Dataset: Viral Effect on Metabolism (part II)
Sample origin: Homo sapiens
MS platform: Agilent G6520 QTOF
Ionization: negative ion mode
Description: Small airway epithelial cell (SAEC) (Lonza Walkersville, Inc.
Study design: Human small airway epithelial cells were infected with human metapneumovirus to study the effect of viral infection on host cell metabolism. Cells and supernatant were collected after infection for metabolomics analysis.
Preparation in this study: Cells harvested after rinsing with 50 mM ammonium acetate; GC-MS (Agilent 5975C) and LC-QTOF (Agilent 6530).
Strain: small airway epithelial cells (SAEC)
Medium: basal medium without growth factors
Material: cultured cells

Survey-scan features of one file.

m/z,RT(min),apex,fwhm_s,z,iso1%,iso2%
514.301,1.92,4.8e3,16,-,-,-
347.215,1.92,4.8e3,15,-,-,-
624.407,1.92,3.6e3,15,-,-,-
448.272,1.92,3.6e3,12,-,-,-
418.261,1.92,3.1e3,13,-,-,-
415.276,1.92,3.1e3,16,-,-,-
471.271,1.92,2.9e3,11,-,-,-
405.317,1.92,2.7e3,13,-,-,-
462.289,1.92,2.7e3,11,-,-,-
392.247,1.92,2.7e3,11,-,-,-
423.309,1.92,2.6e3,10,-,-,-
491.279,1.92,2.5e3,11,-,-,-
420.265,1.92,2.5e3,7,-,-,-
433.296,1.94,6.9e4,12,1,29,-
476.335,1.94,8.9e3,12,-,-,-
463.298,1.94,7.7e3,15,1,34,21
365.227,1.94,5.7e3,18,1,32,-
445.291,1.94,4.5e3,9,-,-,-
450.309,1.94,4.1e3,10,-,-,-
309.257,1.94,4.0e3,8,-,-,-
477.330,1.94,3.7e3,9,-,-,-
565.324,1.94,3.2e3,13,-,-,-
391.251,1.96,4.9e3,14,-,-,-
273.241,1.96,3.5e3,13,-,-,-
419.263,1.96,3.5e3,12,-,-,-
364.239,1.96,3.1e3,20,-,-,-
535.520,1.97,4.7e3,11,1,41,-
627.556,1.97,3.9e3,10,1,48,39
571.496,1.97,2.9e3,10,1,49,43
366.338,1.99,2.0e4,13,1,29,-
157.124,1.99,1.2e4,18,1,11,-
242.177,1.99,1.1e4,15,1,17,-
563.551,1.99,9.8e3,11,1,41,12
396.348,1.99,8.5e3,15,1,32,-
599.526,1.99,6.1e3,11,1,48,45
591.582,1.99,5.0e3,10,1,46,-
585.341,1.99,2.6e3,15,1,44,-
168.966,1.99,2.5e3,15,-,-,-
364.357,1.99,2.5e3,12,-,-,-
426.358,2.01,1.2e4,16,1,27,-
623.573,2.01,2.6e3,13,1,50,-
626.547,2.01,2.5e3,12,-,-,-
336.327,2.02,1.5e5,13,1,25,4
308.296,2.02,7.6e3,13,-,-,-
223.134,2.04,2.6e3,16,-,-,-
299.116,2.06,2.9e3,13,-,-,-
123.012,2.11,8.7e3,22,-,-,-
205.160,2.12,3.3e3,13,1,18,-
165.979,2.16,3.3e3,11,-,-,-
233.044,2.19,1.4e4,17,-,-,-
186.974,2.19,1.0e4,17,-,-,-
116.961,2.19,4.9e3,26,-,-,-
174.956,2.19,4.5e3,18,-,-,-
255.028,2.19,4.1e3,15,-,-,-
350.130,2.19,3.1e3,13,-,-,-
247.046,2.21,2.6e4,14,1,15,-
157.066,2.21,6.3e3,13,-,-,-
349.138,2.21,6.3e3,10,-,-,-
271.227,2.21,5.5e3,17,-,-,-
307.173,2.21,4.5e3,17,-,-,-
281.134,2.21,4.4e3,13,-,-,-
194.941,2.21,3.7e3,16,-,-,-
283.134,2.21,3.5e3,13,-,-,-
299.255,2.21,3.3e3,19,-,-,-
215.038,2.21,3.1e3,17,-,-,-
377.169,2.21,3.1e3,10,-,-,-
509.174,2.21,2.8e3,10,-,-,-
383.122,2.21,2.5e3,19,-,-,-
181.070,2.21,2.5e3,15,-,-,-
265.148,2.22,1.9e6,12,1,13,6
293.179,2.22,6.3e5,12,1,15,6
221.028,2.22,3.6e5,13,1,13,5
235.043,2.22,2.2e5,13,1,14,6
311.168,2.22,1.0e5,13,1,20,7
321.210,2.22,7.8e4,12,1,19,9
207.012,2.22,7.6e4,13,1,12,7
249.058,2.22,6.5e4,13,1,16,7
297.153,2.22,5.0e4,13,1,20,7
339.199,2.22,2.0e4,14,1,24,12
239.075,2.22,1.2e4,14,1,18,-
305.140,2.22,8.5e3,10,1,19,-
227.072,2.22,8.0e3,13,1,19,-
183.010,2.22,7.5e3,14,-,-,-
361.184,2.22,7.3e3,14,1,25,-
253.087,2.22,6.9e3,11,1,19,-
165.024,2.22,5.8e3,19,-,-,-
275.077,2.22,4.4e3,13,-,-,-
127.948,2.22,3.6e3,12,-,-,-
251.131,2.22,3.4e3,14,-,-,-
277.908,2.22,3.3e3,10,-,-,-
234.043,2.22,2.9e3,13,-,-,-
313.232,2.22,2.7e3,17,-,-,-
128.035,2.22,2.7e3,15,-,-,-
139.008,2.22,2.6e3,13,-,-,-
291.158,2.22,2.6e3,16,-,-,-
279.227,2.22,2.5e3,6,-,-,-
325.184,2.24,8.1e4,13,1,21,9
225.059,2.24,3.5e4,13,1,14,-
261.059,2.24,2.4e4,14,-,-,-
237.095,2.24,1.5e4,14,1,12,-
347.167,2.24,1.3e4,13,1,28,-
185.028,2.24,7.3e3,15,-,-,-
121.030,2.24,6.7e3,20,-,-,-
241.086,2.24,5.6e3,12,-,-,-
213.058,2.24,5.3e3,14,-,-,-
262.067,2.24,5.2e3,14,-,-,-
365.109,2.24,5.1e3,16,-,-,-
309.171,2.24,5.0e3,15,-,-,-
463.179,2.24,4.1e3,11,1,30,29
156.948,2.24,3.2e3,22,-,-,-
323.108,2.24,3.2e3,18,-,-,-
353.203,2.24,2.8e3,12,-,-,-
553.282,2.24,2.6e3,7,1,41,-
173.958,2.26,5.3e3,17,-,-,-
333.162,2.26,4.8e3,12,-,-,-
168.964,2.26,4.3e3,16,-,-,-
285.204,2.26,2.7e3,23,-,-,-
172.958,2.27,4.6e4,17,-,-,-
154.947,2.27,3.2e4,17,-,-,-
281.248,2.27,8.7e3,22,-,-,-
170.002,2.29,2.6e3,15,-,-,-
232.924,2.31,4.7e3,16,-,-,-
176.983,2.31,2.5e3,11,-,-,-
253.217,2.32,8.1e3,20,-,-,-
292.891,2.34,3.3e3,12,-,-,-
115.076,2.34,2.6e3,21,-,-,-
1015.986,2.34,2.4e3,15,-,-,-
283.264,2.36,7.1e4,21,1,20,-
955.971,2.36,1.2e4,15,1,26,35
136.937,2.36,9.2e3,17,-,-,-
882.996,2.36,3.9e3,15,-,-,-
727.992,2.36,2.6e3,15,-,-,-
119.036,2.37,1.4e5,16,1,7,-
982.991,2.37,1.0e5,15,1,19,4
966.997,2.37,6.9e4,15,1,21,4
966.000,2.37,5.3e4,15,-,-,-
996.011,2.37,2.9e4,17,1,25,5
940.001,2.37,2.5e4,12,1,21,5
125.008,2.37,1.4e4,11,1,11,-
1033.988,2.37,1.3e4,25,1,24,-
137.027,2.37,4.6e3,14,-,-,-
715.972,2.37,3.7e3,11,-,-,-
312.986,2.37,3.1e3,10,-,-,-
116.928,2.39,5.1e3,15,-,-,-
271.029,2.39,4.2e3,322,-,-,-
155.947,2.39,4.0e3,17,-,-,-
351.099,2.39,3.1e3,6,-,-,-
235.181,2.41,1.5e4,4,-,-,-
132.998,2.41,2.9e3,7,-,-,-
233.154,2.42,2.0e4,5,1,18,-
433.294,2.44,6.5e3,8,1,36,-
407.279,2.44,3.6e3,18,1,40,-
275.219,2.47,2.7e3,15,-,-,-
844.946,2.56,5.1e3,10,1,20,-
794.949,2.57,5.2e3,12,1,18,-
744.953,2.64,3.7e3,15,-,-,-
694.956,2.64,3.2e3,16,-,-,-
285.047,2.67,1.2e4,817,-,-,-
207.070,2.69,1.6e5,510,-,-,-
644.958,2.69,2.9e3,22,1,17,-
844.946,2.79,3.2e3,19,1,19,-
249.029,2.86,8.2e3,21,-,-,-
794.950,2.86,3.4e3,28,1,21,-
180.992,2.89,3.4e3,37,-,-,-
744.952,2.89,2.5e3,48,-,-,-
287.100,2.91,2.7e3,39,-,-,-
394.975,2.96,2.8e3,47,-,-,-
380.976,2.96,2.6e3,42,-,-,-
262.075,3.01,2.6e3,118,-,-,-
330.983,3.02,3.4e3,49,-,-,-
644.959,3.04,2.5e3,32,-,-,-
208.072,3.06,2.2e4,502,-,-,-
280.986,3.07,3.8e3,55,-,-,-
233.002,3.14,2.5e3,16,-,-,-
230.990,3.19,4.2e3,64,-,-,-
249.031,3.22,9.8e3,30,-,-,-
287.101,3.22,2.5e3,25,-,-,-
180.992,3.24,4.0e3,39,-,-,-
351.221,3.24,3.1e3,13,1,36,-
421.226,3.26,8.1e3,9,1,25,17
321.210,3.29,7.6e3,18,1,23,-
337.216,3.32,3.5e3,4,-,-,-
377.231,3.32,3.0e3,5,-,-,-
209.070,3.34,9.6e3,459,-,-,-
307.193,3.37,4.2e3,11,1,26,-
323.196,3.37,2.5e3,8,-,-,-
233.002,3.39,2.6e3,39,-,-,-
130.994,3.41,3.5e3,83,-,-,-
353.197,3.41,2.7e3,12,-,-,-
248.051,3.41,2.6e3,40,-,-,-
293.179,3.44,3.9e4,16,1,16,6
309.175,3.44,3.7e3,7,1,29,-
349.205,3.47,7.7e3,11,1,25,-
279.160,3.49,3.3e3,10,-,-,-
330.984,3.49,3.2e3,171,-,-,-
253.074,3.51,1.0e4,470,1,17,-
245.043,3.51,3.3e3,56,-,-,-
394.975,3.51,2.7e3,213,-,-,-
193.054,3.56,2.0e4,501,-,-,-
248.973,3.57,2.0e4,107,-,-,-
283.069,3.59,3.0e3,11,-,-,-
267.146,3.61,7.4e3,18,1,17,-
280.986,3.66,4.0e3,262,-,-,-
325.184,3.67,1.1e4,13,1,27,-
311.169,3.76,8.9e3,14,1,21,-
285.100,3.79,3.4e4,490,-,-,-
249.031,3.81,1.0e4,81,-,-,-
230.991,3.81,4.6e3,288,-,-,-
297.153,3.87,4.0e3,14,1,23,-
286.048,3.94,2.6e3,146,-,-,-
180.992,3.97,4.0e3,405,-,-,-
311.295,4.01,5.4e3,13,1,21,-
1040.039,4.07,1.8e4,4,1,25,-
1176.235,4.07,1.1e4,4,1,34,-
205.054,4.09,3.9e3,785,-,-,-
286.103,4.17,5.9e3,443,-,-,-
251.096,4.21,4.7e3,11,1,21,-
130.994,4.21,3.7e3,399,-,-,-
283.265,4.22,2.3e5,12,1,19,3
379.251,4.22,4.9e3,12,1,30,18
130.995,4.22,4.1e3,15,-,-,-
345.089,4.22,2.7e3,121,-,-,-
225.080,4.29,6.1e3,444,-,-,-
263.046,4.29,3.4e3,73,-,-,-
397.137,4.29,2.8e3,377,-,-,-
233.002,4.29,2.6e3,21,-,-,-
287.101,4.32,2.8e3,120,-,-,-
269.248,4.39,8.2e3,15,1,22,-
59.015,4.47,1.1e4,593,-,-,-
365.109,4.47,4.8e3,377,-,-,-
255.233,4.52,1.9e5,14,1,17,2
351.221,4.52,3.8e3,15,1,30,-
301.218,4.59,2.5e3,26,-,-,-
255.026,4.62,2.5e3,127,-,-,-
247.047,4.69,1.8e4,239,1,17,-
241.218,4.71,7.9e3,22,1,19,-
248.973,4.74,3.5e4,61,1,4,-
249.030,4.74,1.1e4,105,-,-,-
135.972,4.74,2.5e3,25,-,-,-
263.044,4.77,3.3e3,11,-,-,-
233.003,4.82,2.5e3,11,-,-,-
271.084,4.84,7.6e3,497,-,-,-
227.202,4.87,1.9e4,15,1,17,-
262.075,4.96,2.8e3,263,-,-,-
313.218,5.02,1.2e4,15,1,24,-
233.002,5.09,2.8e3,25,-,-,-
291.102,5.16,2.8e3,340,-,-,-
301.218,5.24,4.4e3,20,1,26,-
199.171,5.26,1.4e4,13,1,16,-
303.233,5.26,7.8e3,14,1,23,-
275.106,5.26,3.8e3,161,-,-,-
299.202,5.31,2.0e4,12,1,21,-
255.026,5.44,2.5e3,65,-,-,-
121.029,5.62,2.4e3,84,-,-,-
171.139,5.70,9.7e3,20,1,14,-
287.101,5.72,2.7e3,69,-,-,-
275.106,5.77,3.7e3,353,-,-,-
235.044,5.80,4.1e3,301,-,-,-
233.002,5.82,2.7e3,25,-,-,-
221.030,5.89,5.1e3,61,-,-,-
351.094,5.89,4.6e3,366,-,-,-
157.124,5.95,1.3e4,15,-,-,-
311.169,6.04,2.7e3,241,-,-,-
257.047,6.04,2.5e3,252,-,-,-
263.044,6.09,3.7e3,81,-,-,-
255.026,6.14,2.5e3,55,-,-,-
280.989,6.14,2.5e3,16,-,-,-
211.065,6.15,4.8e3,472,-,-,-
143.108,6.20,9.6e3,15,1,16,-
263.046,6.34,3.1e3,15,-,-,-
129.092,6.47,2.5e3,17,-,-,-
372.109,6.49,3.1e3,22,-,-,-
233.002,6.49,2.7e3,8,-,-,-
352.037,6.50,3.2e3,22,-,-,-
366.053,6.50,2.7e3,19,-,-,-
61.989,6.52,7.4e3,18,-,-,-
269.247,6.67,2.6e3,112,-,-,-
233.002,6.89,2.6e3,17,-,-,-
115.077,6.90,3.9e3,18,-,-,-
249.029,6.92,9.6e3,41,-,-,-
194.057,7.09,3.0e3,435,-,-,-
221.031,7.17,3.5e3,95,-,-,-
242.177,7.34,1.1e4,16,1,16,5
248.050,7.34,2.5e3,25,-,-,-
287.101,7.35,2.8e3,134,-,-,-
255.026,7.42,2.6e3,105,-,-,-
263.043,7.44,3.3e3,65,-,-,-
174.958,7.49,2.6e3,143,-,-,-
263.044,7.70,3.4e3,139,-,-,-
249.030,7.87,1.1e4,50,-,-,-
121.029,7.87,4.2e3,21,-,-,-
267.146,8.07,3.2e3,111,-,-,-
269.247,8.15,2.7e3,54,-,-,-
280.987,8.42,3.3e3,206,-,-,-
330.984,8.42,3.2e3,295,-,-,-
271.027,8.47,2.8e3,40,-,-,-
230.990,8.65,3.8e3,53,-,-,-
255.027,8.69,2.5e3,21,-,-,-
221.031,8.74,2.8e3,46,-,-,-
339.034,8.80,4.3e3,290,1,22,52
247.047,8.84,2.4e4,316,-,-,-
274.054,8.84,5.6e3,591,-,-,-
325.022,8.84,5.2e3,393,1,21,-
233.002,8.84,3.7e3,127,-,-,-
249.031,8.85,1.1e4,78,-,-,-
345.090,8.87,3.6e3,386,1,25,-
248.050,8.92,3.3e3,56,-,-,-
982.993,9.09,5.3e4,4,1,21,-
996.010,9.09,1.7e4,4,1,23,-
1040.037,9.09,1.5e4,4,1,29,-
1176.236,9.09,1.2e4,4,1,35,-
955.973,9.09,1.0e4,4,-,-,-
120.037,9.09,5.7e3,146,-,-,-
957.969,9.09,3.4e3,6,-,-,-
325.185,9.09,3.0e3,95,-,-,-
269.246,9.10,2.6e3,101,-,-,-
271.027,9.15,2.9e3,19,-,-,-
255.027,9.35,2.8e3,35,-,-,-
221.030,9.42,2.6e3,56,-,-,-
249.028,9.45,8.7e3,12,-,-,-
230.991,9.49,3.5e3,41,-,-,-
291.102,9.55,3.0e3,113,-,-,-
233.046,9.59,1.3e4,574,-,-,-
271.025,9.72,3.0e3,49,-,-,-
267.148,9.72,2.6e3,10,-,-,-
233.002,9.72,2.6e3,27,-,-,-
267.146,10.02,2.5e3,184,-,-,-
755.457,10.05,2.8e3,526,-,-,-
255.027,10.19,3.7e3,149,-,-,-
233.002,10.24,2.7e3,13,-,-,-
448.263,10.25,2.7e3,255,-,-,-
194.941,10.35,3.1e3,203,-,-,-
434.295,10.37,2.9e3,8,-,-,-
271.026,10.37,2.5e3,38,-,-,-
176.984,10.47,4.1e3,149,-,-,-
230.990,10.54,3.3e3,31,-,-,-
192.070,10.54,2.7e3,662,-,-,-
116.963,10.64,5.2e3,196,-,-,-
489.289,10.72,2.6e3,24,1,46,-
122.968,10.75,3.8e3,141,-,-,-
257.047,10.85,3.5e3,124,-,-,-
188.940,10.87,3.6e3,102,-,-,-
502.251,10.89,2.5e3,13,-,-,-
204.914,10.97,2.9e3,146,-,-,-
230.988,11.05,2.8e3,18,-,-,-
138.942,11.14,2.9e3,284,-,-,-
271.026,11.27,2.6e3,50,-,-,-
257.047,11.32,2.8e3,72,-,-,-
230.990,11.34,2.8e3,45,-,-,-
249.028,11.47,7.3e3,249,-,-,-
286.102,11.50,2.8e3,107,-,-,-
511.315,11.60,2.7e3,72,-,-,-
217.004,11.60,2.6e3,96,-,-,-
472.253,11.64,2.9e3,125,-,-,-
470.255,11.74,3.7e3,272,-,-,-
489.287,11.87,4.3e3,35,-,-,-
502.253,11.90,2.6e3,154,-,-,-
417.269,11.92,2.9e3,71,-,-,-
388.134,11.95,2.5e3,110,-,-,-
230.990,12.02,2.5e3,16,-,-,-
609.354,12.24,2.6e3,8,-,-,-
529.286,12.25,2.7e3,219,-,-,-
517.285,12.27,3.1e3,262,1,48,-
515.292,12.29,3.7e3,308,-,-,-
513.291,12.32,3.0e3,229,-,-,-
472.255,12.35,2.7e3,45,-,-,-
503.279,12.37,3.0e3,234,-,-,-
663.356,12.57,2.7e3,272,-,-,-
635.359,12.62,3.2e3,250,-,-,-
414.253,12.65,3.3e3,524,-,-,-
365.228,12.69,3.0e3,70,-,-,-
607.384,12.70,6.8e3,450,-,-,-
253.068,12.77,3.5e3,8,-,-,-
174.957,12.82,2.7e3,21,-,-,-
261.128,12.94,2.7e3,80,-,-,-
540.053,13.00,1.7e4,13,1,20,5
488.281,13.00,3.0e3,165,-,-,-
662.101,13.04,1.3e4,13,1,29,8
202.055,13.07,4.6e3,431,1,16,-
608.384,13.15,2.9e3,438,-,-,-
291.102,13.19,3.4e3,200,-,-,-
263.042,13.34,2.5e3,15,-,-,-
473.284,13.40,4.2e3,391,-,-,-
463.290,13.44,3.9e3,129,-,-,-
581.368,13.45,1.3e4,334,-,-,-
475.301,13.45,3.5e3,283,-,-,-
418.253,13.49,2.9e3,308,-,-,-
174.956,13.50,2.9e3,9,-,-,-
591.336,13.52,2.8e3,337,-,-,-
461.289,13.57,5.3e3,350,-,-,-
339.035,13.59,2.7e3,52,-,-,-
459.311,13.60,7.5e3,304,-,-,-
489.285,13.62,5.2e3,240,-,-,-
583.351,13.62,2.7e3,147,-,-,-
490.297,13.62,2.4e3,51,-,-,-
487.283,13.65,6.0e3,273,-,-,-
391.248,13.65,3.5e3,191,-,-,-
624.406,13.65,2.6e3,299,-,-,-
416.269,13.69,1.0e4,348,-,-,-
253.072,13.70,3.3e3,27,-,-,-
